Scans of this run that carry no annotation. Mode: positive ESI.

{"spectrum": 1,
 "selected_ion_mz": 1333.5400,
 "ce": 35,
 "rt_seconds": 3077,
 "moz": [1004.6013, 1018.0063, 1092.7136, 1202.9203, 1225.1353, 1266.5109, 1305.5460, 1314.6964],
 "intensity": [9, 30, 100, 100, 18, 17, 73, 28]}

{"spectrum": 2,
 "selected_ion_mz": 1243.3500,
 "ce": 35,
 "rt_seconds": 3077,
 "moz": [606.4489, 607.1756, 655.3953, 678.4036, 688.4733, 695.0150, 746.4309, 778.6669, 823.5141, 873.9285, 917.2388, 943.1561, 985.3354, 999.5529, 1067.0103, 1204.4863, 1220.9910, 1223.2368, 1224.1128, 1225.0676, 1227.1552, 1228.9595],
 "intensity": [29, 18, 22, 17, 19, 18, 15, 14, 57, 41, 15, 30, 42, 28, 32, 32, 29, 40, 100, 36, 69, 43]}

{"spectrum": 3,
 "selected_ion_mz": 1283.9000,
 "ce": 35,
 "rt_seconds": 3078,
 "moz": [462.1583, 1019.4686, 1220.8425, 1245.4398, 1255.6630],
 "intensity": [92, 31, 100, 46, 81]}

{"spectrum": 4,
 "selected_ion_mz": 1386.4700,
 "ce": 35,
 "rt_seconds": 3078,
 "moz": [1020.5502, 1023.6224, 1106.4021, 1124.6138, 1175.4312, 1227.5693, 1271.1422, 1314.6813, 1330.2235, 1343.9810, 1367.8481],
 "intensity": [100, 32, 46, 15, 30, 38, 12, 21, 42, 38, 49]}

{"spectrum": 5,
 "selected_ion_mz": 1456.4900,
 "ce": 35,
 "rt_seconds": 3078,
 "moz": [858.5950, 986.0322, 1089.9365, 1099.5398, 1134.3496, 1206.4261, 1254.2043, 1340.5452],
 "intensity": [62, 62, 55, 100, 64, 16, 56, 37]}

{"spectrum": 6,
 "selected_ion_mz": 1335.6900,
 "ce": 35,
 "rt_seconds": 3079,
 "moz": [675.3952, 683.3328, 700.5884, 1110.7959, 1119.9319, 1197.7848, 1320.3792],
 "intensity": [41, 9, 23, 11, 13, 35, 100]}

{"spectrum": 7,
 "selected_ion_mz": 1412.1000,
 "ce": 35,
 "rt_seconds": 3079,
 "moz": [532.4011, 932.6538, 1061.5508, 1115.7002, 1215.3412, 1311.0713, 1344.4344, 1368.9658],
 "intensity": [51, 34, 15, 15, 81, 25, 48, 100]}

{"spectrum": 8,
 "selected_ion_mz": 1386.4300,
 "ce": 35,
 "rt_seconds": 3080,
 "moz": [391.8784, 454.4783, 556.4346, 595.6353, 700.4690, 886.5593, 898.0852, 1143.7222, 1177.5879, 1345.6487, 1367.7361, 1368.6637],
 "intensity": [12, 12, 9, 7, 23, 39, 25, 14, 93, 100, 16, 21]}

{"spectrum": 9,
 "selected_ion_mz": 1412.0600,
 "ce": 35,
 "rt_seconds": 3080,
 "moz": [463.3388, 708.9312, 815.5126, 918.6964, 1022.9000, 1068.5532, 1136.7771, 1179.1281, 1191.1765, 1288.5522, 1383.7419, 1384.9990, 1389.4741, 1393.9365, 1394.6614, 1398.1177],
 "intensity": [16, 69, 34, 23, 15, 37, 52, 18, 100, 19, 27, 20, 73, 89, 77, 61]}

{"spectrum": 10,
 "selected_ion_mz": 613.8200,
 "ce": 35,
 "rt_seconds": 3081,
 "moz": [226.1336, 227.1108, 336.3381, 338.2703, 374.0999, 417.3580, 421.3797, 459.1024, 470.8906, 481.6674, 521.9230, 556.2762, 568.3472, 581.4517, 585.1441, 595.1450, 596.5273, 598.1283],
 "intensity": [33, 27, 16, 10, 24, 46, 16, 73, 38, 100, 81, 18, 16, 92, 28, 75, 28, 44]}

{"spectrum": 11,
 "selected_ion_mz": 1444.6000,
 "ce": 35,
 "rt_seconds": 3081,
 "moz": [1003.3114, 1152.5559, 1340.5688, 1406.6340, 1408.2676],
 "intensity": [23, 32, 100, 33, 51]}

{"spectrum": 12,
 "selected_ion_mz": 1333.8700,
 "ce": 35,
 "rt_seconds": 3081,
 "moz": [390.0809, 427.1581, 601.5301, 639.9443, 676.7239, 770.4409, 977.3477, 1302.7085],
 "intensity": [24, 100, 24, 14, 34, 29, 80, 13]}

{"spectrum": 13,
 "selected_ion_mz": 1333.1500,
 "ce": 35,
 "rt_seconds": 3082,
 "moz": [781.3923, 856.4857, 1191.1160, 1221.4279, 1315.8040, 1317.7963],
 "intensity": [28, 100, 28, 86, 31, 43]}

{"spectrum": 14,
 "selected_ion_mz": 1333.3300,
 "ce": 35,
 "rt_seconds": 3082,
 "moz": [655.5829, 849.2256, 1016.3912, 1123.0365, 1261.6884, 1288.7539, 1315.5022],
 "intensity": [46, 38, 12, 8, 17, 28, 100]}

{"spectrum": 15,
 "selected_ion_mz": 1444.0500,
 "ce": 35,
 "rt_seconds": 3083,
 "moz": [789.4481, 1019.3612, 1038.0002, 1231.3772, 1246.2625, 1287.4933],
 "intensity": [10, 32, 33, 59, 97, 100]}

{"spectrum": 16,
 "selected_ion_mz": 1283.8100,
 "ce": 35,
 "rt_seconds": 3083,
 "moz": [478.3751, 617.0007, 830.7123, 945.8538, 1029.7292, 1039.7653, 1147.9513, 1170.7075, 1231.5452, 1239.4232, 1252.3188, 1255.7708, 1256.6140, 1257.3264, 1267.4764],
 "intensity": [28, 17, 21, 24, 19, 52, 55, 12, 12, 44, 61, 10, 16, 42, 100]}

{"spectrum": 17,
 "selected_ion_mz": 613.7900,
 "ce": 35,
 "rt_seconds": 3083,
 "moz": [301.0340, 335.3076, 350.1401, 365.4115, 385.2505, 388.0078, 389.4610, 452.9000, 485.3525, 551.6771, 555.4001, 566.4193, 569.2794, 570.2530, 577.3085, 593.9398, 595.6810, 596.7261],
 "intensity": [11, 9, 8, 8, 9, 5, 12, 9, 14, 10, 19, 5, 40, 10, 17, 100, 49, 8]}

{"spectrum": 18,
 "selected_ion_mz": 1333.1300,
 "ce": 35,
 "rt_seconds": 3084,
 "moz": [484.1616, 1009.8491, 1271.3810, 1311.6454],
 "intensity": [32, 100, 64, 69]}

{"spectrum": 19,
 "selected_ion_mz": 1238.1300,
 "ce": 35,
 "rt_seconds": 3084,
 "moz": [428.7129, 484.1827, 606.6241, 677.9731, 771.8916, 823.5380, 831.5804, 837.4595, 850.3209, 951.5077, 952.6355, 1027.7710, 1043.4293, 1049.6436, 1060.6497, 1144.6921, 1182.4106, 1184.7708, 1206.2942, 1216.7081, 1219.5488, 1223.8381],
 "intensity": [11, 19, 8, 38, 7, 12, 9, 9, 26, 17, 21, 9, 16, 18, 22, 46, 13, 48, 45, 11, 100, 20]}

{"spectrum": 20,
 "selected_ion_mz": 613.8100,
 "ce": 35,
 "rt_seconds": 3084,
 "moz": [386.8674, 397.3106, 403.4546, 427.9532, 434.3071, 459.1367, 465.1270, 466.5470, 480.2429, 482.4532, 509.0933, 566.9017, 583.7947, 595.2170, 596.5530, 599.0388],
 "intensity": [36, 15, 25, 28, 22, 19, 52, 33, 19, 8, 19, 26, 42, 44, 100, 13]}

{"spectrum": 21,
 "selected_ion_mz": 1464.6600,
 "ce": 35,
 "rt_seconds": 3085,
 "moz": [902.8313, 1111.5803, 1156.3344, 1172.3225, 1188.7395, 1189.4728, 1199.0555, 1251.0903, 1436.9902, 1445.8027],
 "intensity": [13, 38, 33, 100, 14, 11, 14, 23, 22, 13]}

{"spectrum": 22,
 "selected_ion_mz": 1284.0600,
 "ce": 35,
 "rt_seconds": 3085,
 "moz": [386.8280, 780.5126, 1008.1061, 1117.5436],
 "intensity": [98, 69, 50, 100]}

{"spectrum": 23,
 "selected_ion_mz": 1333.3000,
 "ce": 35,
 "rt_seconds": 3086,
 "moz": [926.2599, 983.4606, 987.8177, 1070.6602, 1095.5798, 1108.5365, 1112.5974, 1200.9889, 1314.4210, 1315.7576],
 "intensity": [27, 9, 24, 12, 5, 25, 100, 9, 6, 18]}

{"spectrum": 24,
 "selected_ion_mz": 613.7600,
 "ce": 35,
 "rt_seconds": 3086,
 "moz": [267.2163, 341.4169, 355.1605, 413.1201, 433.4632, 466.0273, 467.4402, 471.2928, 475.3875, 488.2480, 498.5404, 500.3231, 522.2008, 523.2764, 577.6640, 585.1647, 591.1565, 596.6462],
 "intensity": [67, 33, 50, 70, 24, 67, 34, 64, 82, 24, 21, 45, 25, 52, 12, 43, 100, 24]}

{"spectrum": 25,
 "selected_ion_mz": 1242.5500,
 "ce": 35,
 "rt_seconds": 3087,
 "moz": [483.2692, 662.7043, 838.4360, 878.0160, 921.8311, 947.8478, 960.6614, 984.8912, 999.8901, 1124.4861, 1131.7039, 1133.3087, 1161.9131, 1165.3684, 1187.9879, 1191.4336, 1195.1591, 1207.6823, 1220.5510, 1221.6697, 1222.4828, 1224.7317],
 "intensity": [44, 24, 26, 44, 41, 50, 100, 21, 40, 25, 48, 38, 22, 69, 51, 58, 21, 28, 45, 54, 26, 36]}

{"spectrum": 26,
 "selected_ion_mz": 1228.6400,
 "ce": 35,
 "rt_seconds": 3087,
 "moz": [617.6372, 635.4333, 757.7906, 873.3457, 894.9315, 903.5165, 957.8538, 976.1395, 985.3435, 1033.1848, 1033.9381, 1082.2996, 1109.1063, 1117.3781, 1136.3738, 1140.9880, 1179.9666, 1183.8735, 1191.1727, 1209.4578, 1210.7515, 1218.9858],
 "intensity": [23, 16, 38, 96, 14, 100, 15, 20, 16, 44, 20, 27, 51, 38, 36, 57, 14, 32, 45, 19, 40, 98]}

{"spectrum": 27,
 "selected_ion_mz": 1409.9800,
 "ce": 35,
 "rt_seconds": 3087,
 "moz": [731.4869, 985.2396, 1205.6410, 1383.2329],
 "intensity": [20, 34, 100, 49]}

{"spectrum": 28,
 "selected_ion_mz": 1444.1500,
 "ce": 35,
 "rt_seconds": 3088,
 "moz": [467.5153, 508.9511, 980.5328, 1172.8882],
 "intensity": [57, 100, 25, 25]}

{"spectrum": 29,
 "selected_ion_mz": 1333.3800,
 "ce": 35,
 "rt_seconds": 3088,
 "moz": [596.4443, 846.5948, 1050.5817, 1063.4012, 1079.4430, 1089.6370, 1123.1102, 1235.8765, 1254.1101, 1305.8127, 1314.7993, 1315.7524],
 "intensity": [11, 14, 31, 17, 22, 24, 39, 30, 31, 10, 100, 21]}

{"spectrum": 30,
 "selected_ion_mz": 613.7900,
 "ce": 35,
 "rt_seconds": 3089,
 "moz": [295.0403, 354.1368, 423.2716, 440.3729, 475.4198, 497.5339, 498.4249, 513.2830, 550.1741, 575.8848, 578.6014, 585.4838, 595.3323, 596.6873, 598.5070],
 "intensity": [8, 19, 9, 5, 39, 12, 23, 8, 13, 26, 17, 27, 100, 31, 29]}

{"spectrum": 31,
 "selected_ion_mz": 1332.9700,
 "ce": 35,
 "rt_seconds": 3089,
 "moz": [1183.1729, 1310.6781],
 "intensity": [25, 100]}

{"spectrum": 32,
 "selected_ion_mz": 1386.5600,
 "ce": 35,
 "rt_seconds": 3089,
 "moz": [828.5969, 970.2261, 1088.5112, 1090.6285, 1303.3612, 1339.7893],
 "intensity": [57, 36, 41, 15, 17, 100]}

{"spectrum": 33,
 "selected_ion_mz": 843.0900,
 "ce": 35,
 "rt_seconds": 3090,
 "moz": [552.4207, 581.4674, 619.3222, 621.1606, 655.8463, 679.5515, 680.4766, 691.6751, 728.8141, 739.4052, 747.0103, 769.6938, 771.3885, 773.6153, 810.3566, 813.2315, 814.4156, 815.5448, 820.0450, 821.5226, 824.3945, 825.3754],
 "intensity": [24, 16, 14, 17, 23, 18, 16, 19, 28, 19, 29, 17, 36, 28, 100, 40, 47, 34, 32, 14, 31, 50]}

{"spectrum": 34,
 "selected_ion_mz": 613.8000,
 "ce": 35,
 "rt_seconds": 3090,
 "moz": [268.9221, 354.3967, 405.9707, 447.9509, 471.6832, 474.9531, 509.3232, 515.0699, 524.4067, 546.1422, 553.9807, 556.2435, 579.2234, 581.2642, 586.7077, 593.5229, 595.5104, 597.0495],
 "intensity": [8, 15, 13, 13, 9, 19, 20, 34, 22, 9, 29, 100, 61, 91, 17, 84, 14, 77]}

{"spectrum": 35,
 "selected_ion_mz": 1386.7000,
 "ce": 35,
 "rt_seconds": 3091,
 "moz": [381.0417, 529.9595, 678.9045, 757.4612, 788.8829, 873.2485, 994.5165, 1019.3876, 1102.6200, 1241.2318, 1247.3148, 1378.0999],
 "intensity": [42, 13, 15, 13, 39, 42, 13, 7, 15, 18, 100, 27]}

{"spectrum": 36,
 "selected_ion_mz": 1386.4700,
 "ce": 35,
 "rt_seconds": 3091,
 "moz": [747.4591, 939.4924, 1139.7244, 1298.4926, 1314.2208, 1321.9122, 1340.5889, 1349.2455, 1357.5472, 1366.1416, 1369.0408],
 "intensity": [14, 8, 27, 100, 47, 92, 24, 11, 19, 14, 27]}

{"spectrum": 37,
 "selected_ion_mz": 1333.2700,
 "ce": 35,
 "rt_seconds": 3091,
 "moz": [543.2756, 726.5280, 789.8401, 900.5424, 918.6230, 969.5397, 996.0208, 1053.5312, 1127.7351, 1232.8926, 1268.6184, 1318.3818],
 "intensity": [27, 48, 29, 31, 45, 84, 26, 15, 44, 70, 100, 36]}

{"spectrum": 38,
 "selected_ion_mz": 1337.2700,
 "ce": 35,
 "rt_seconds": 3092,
 "moz": [750.5551, 917.8824, 958.5516, 1024.1172, 1028.4438, 1076.9375, 1222.3771, 1233.7706, 1271.7039, 1302.9424, 1318.4524, 1319.2433],
 "intensity": [16, 35, 78, 14, 48, 39, 100, 18, 48, 64, 45, 30]}

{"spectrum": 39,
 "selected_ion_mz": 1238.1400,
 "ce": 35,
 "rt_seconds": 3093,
 "moz": [411.2893, 549.9494, 856.5455, 1013.5648, 1069.7751, 1102.0916, 1149.3596, 1209.7629],
 "intensity": [32, 100, 20, 25, 35, 22, 17, 31]}

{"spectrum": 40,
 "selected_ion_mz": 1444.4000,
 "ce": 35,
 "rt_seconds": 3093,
 "moz": [650.7551, 853.8971, 957.2283, 1002.6575, 1278.0120, 1290.4331, 1327.0593],
 "intensity": [47, 100, 40, 49, 29, 89, 17]}

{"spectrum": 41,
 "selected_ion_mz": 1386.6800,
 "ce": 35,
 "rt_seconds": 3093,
 "moz": [486.0294, 650.4867, 819.5714, 957.4210, 1069.5356, 1177.5631, 1296.7986, 1343.8228, 1355.7356, 1356.5498, 1358.1577, 1378.1785],
 "intensity": [16, 15, 17, 22, 26, 27, 38, 53, 24, 32, 55, 100]}

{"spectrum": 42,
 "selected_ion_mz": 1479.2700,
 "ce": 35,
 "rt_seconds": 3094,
 "moz": [874.0248, 1025.7225, 1056.9778, 1220.4335, 1316.3804, 1345.0071, 1354.5049, 1462.2245],
 "intensity": [30, 31, 15, 6, 100, 29, 54, 9]}

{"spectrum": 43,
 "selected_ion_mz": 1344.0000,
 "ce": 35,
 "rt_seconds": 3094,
 "moz": [522.3368, 660.2000, 671.6318, 830.0365, 1066.3375, 1101.7755, 1175.7976, 1258.4741, 1277.9684, 1312.7446],
 "intensity": [31, 35, 39, 52, 33, 34, 75, 65, 100, 25]}

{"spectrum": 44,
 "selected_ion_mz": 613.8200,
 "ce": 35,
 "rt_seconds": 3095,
 "moz": [251.9399, 269.2944, 321.2174, 354.4067, 432.4528, 455.2241, 483.8352, 487.3207, 500.2838, 514.4910, 556.1830, 562.3621, 578.1824, 596.4299],
 "intensity": [58, 19, 15, 74, 29, 20, 45, 39, 17, 31, 56, 22, 35, 100]}

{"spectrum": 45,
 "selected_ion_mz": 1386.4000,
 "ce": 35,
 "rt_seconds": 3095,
 "moz": [592.5584, 681.8693, 928.5952, 933.5461, 1088.5298, 1162.5673, 1273.8903, 1369.2705],
 "intensity": [12, 100, 25, 6, 22, 13, 49, 27]}

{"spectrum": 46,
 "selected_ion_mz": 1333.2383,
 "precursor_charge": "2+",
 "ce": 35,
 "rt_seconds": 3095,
 "moz": [1852.8757, 1881.4576, 1887.4720, 1894.5637, 1896.4291, 1907.8375, 1917.0359, 1928.0402, 1942.9274, 1947.9016, 1959.5569, 1962.9401, 1965.7054, 1976.5844, 1977.7815, 1979.9586, 1980.8646, 1984.5516, 1987.6290, 1989.3798, 1993.7267, 1995.0911],
 "intensity": [2, 3, 27, 3, 5, 4, 13, 36, 7, 82, 48, 2, 5, 7, 26, 2, 3, 11, 44, 5, 22, 100]}

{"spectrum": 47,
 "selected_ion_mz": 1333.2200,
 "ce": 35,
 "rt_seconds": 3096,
 "moz": [623.5182, 730.1242, 974.8438, 1030.4642, 1063.3073, 1117.2792, 1135.8386, 1144.1318, 1185.4802, 1204.6456],
 "intensity": [36, 28, 90, 21, 23, 100, 56, 34, 16, 19]}

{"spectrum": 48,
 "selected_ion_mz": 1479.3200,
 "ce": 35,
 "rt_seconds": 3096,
 "moz": [647.8596, 711.7404, 723.1716, 979.5380, 1115.8813, 1172.8033, 1191.0359, 1237.6703, 1302.1654, 1347.0453, 1349.6847, 1350.5841, 1354.0913, 1442.7600, 1461.1549, 1462.0488],
 "intensity": [5, 17, 14, 13, 17, 56, 62, 10, 11, 33, 100, 40, 8, 15, 26, 8]}

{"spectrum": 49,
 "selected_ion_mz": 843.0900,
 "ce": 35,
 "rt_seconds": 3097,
 "moz": [467.4893, 582.7302, 651.3323, 658.0908, 697.8741, 730.2245, 771.5139, 798.7543, 814.2747, 815.5334, 824.7325, 828.2004],
 "intensity": [10, 9, 17, 31, 12, 100, 35, 29, 23, 26, 91, 99]}

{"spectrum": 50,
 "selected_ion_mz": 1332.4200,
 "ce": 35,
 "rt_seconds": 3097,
 "moz": [602.4556, 651.7660, 905.2672, 1112.0546, 1203.9930, 1290.2728, 1298.1377, 1313.8450],
 "intensity": [27, 10, 35, 100, 15, 12, 13, 46]}

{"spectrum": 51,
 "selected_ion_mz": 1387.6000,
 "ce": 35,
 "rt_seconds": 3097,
 "moz": [373.1760, 431.6945, 492.3615, 687.2026, 1040.2891, 1274.5322, 1279.0129, 1281.1013, 1336.8318, 1344.1129, 1346.1450, 1369.7913, 1376.5299],
 "intensity": [37, 15, 22, 12, 100, 15, 34, 76, 28, 22, 10, 15, 12]}

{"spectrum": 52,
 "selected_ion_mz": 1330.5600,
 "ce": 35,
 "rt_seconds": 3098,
 "moz": [387.9573, 598.2869, 1257.4268],
 "intensity": [49, 17, 100]}

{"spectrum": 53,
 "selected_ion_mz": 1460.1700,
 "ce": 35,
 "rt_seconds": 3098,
 "moz": [630.6973, 799.5623, 984.8132, 1291.1169, 1330.7257, 1360.5206, 1383.6704, 1389.6184, 1431.9625, 1445.1530],
 "intensity": [25, 43, 47, 44, 57, 49, 100, 29, 23, 49]}

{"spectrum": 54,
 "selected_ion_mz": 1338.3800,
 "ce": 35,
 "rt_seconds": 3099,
 "moz": [547.9922, 578.4397, 878.1931, 955.6213, 1059.2794, 1252.5239, 1275.6116, 1278.4248, 1293.5402, 1310.0553],
 "intensity": [50, 38, 15, 21, 27, 20, 35, 56, 22, 100]}

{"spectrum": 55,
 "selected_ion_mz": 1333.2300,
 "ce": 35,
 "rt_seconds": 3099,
 "moz": [630.7045, 685.0599, 697.4594, 752.5700, 1042.7604, 1149.8853, 1278.8468, 1314.9398, 1317.6284],
 "intensity": [6, 6, 8, 11, 26, 16, 48, 100, 17]}

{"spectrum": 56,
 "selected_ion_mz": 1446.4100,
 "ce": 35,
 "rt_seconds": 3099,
 "moz": [679.9120, 1095.4421, 1236.6648, 1288.9963, 1329.2688],
 "intensity": [61, 58, 65, 100, 47]}

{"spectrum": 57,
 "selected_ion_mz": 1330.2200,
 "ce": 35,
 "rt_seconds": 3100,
 "moz": [542.4395, 1013.1405, 1215.9600, 1248.7261, 1302.5375],
 "intensity": [57, 28, 49, 100, 48]}

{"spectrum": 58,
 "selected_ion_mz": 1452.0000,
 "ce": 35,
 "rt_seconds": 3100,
 "moz": [896.2328, 1000.9843, 1080.8418, 1139.5569, 1144.8512, 1182.9792, 1209.6296, 1213.8965, 1302.0984, 1309.6064, 1310.7300, 1340.8445, 1399.2528, 1418.6512, 1433.6271, 1434.8497],
 "intensity": [52, 45, 65, 35, 76, 20, 69, 53, 32, 58, 91, 67, 22, 91, 70, 100]}

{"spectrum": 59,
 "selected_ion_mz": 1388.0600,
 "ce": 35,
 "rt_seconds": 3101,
 "moz": [416.8676, 683.9983, 785.1729, 911.6541, 916.1548, 1186.7189, 1236.7198, 1259.6398, 1369.5825, 1371.5404],
 "intensity": [6, 26, 7, 18, 6, 9, 29, 5, 14, 100]}

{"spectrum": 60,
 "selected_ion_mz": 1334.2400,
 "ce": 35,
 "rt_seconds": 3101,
 "moz": [1108.2363, 1262.7437, 1264.1178, 1312.1139, 1316.6609, 1325.1497],
 "intensity": [11, 100, 8, 25, 8, 22]}

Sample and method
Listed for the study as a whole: food metagenome, blank sample
Acquired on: LTQ-FT (Thermo Fisher Scientific)
Run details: food: Bread; organism: food metagenome
Title: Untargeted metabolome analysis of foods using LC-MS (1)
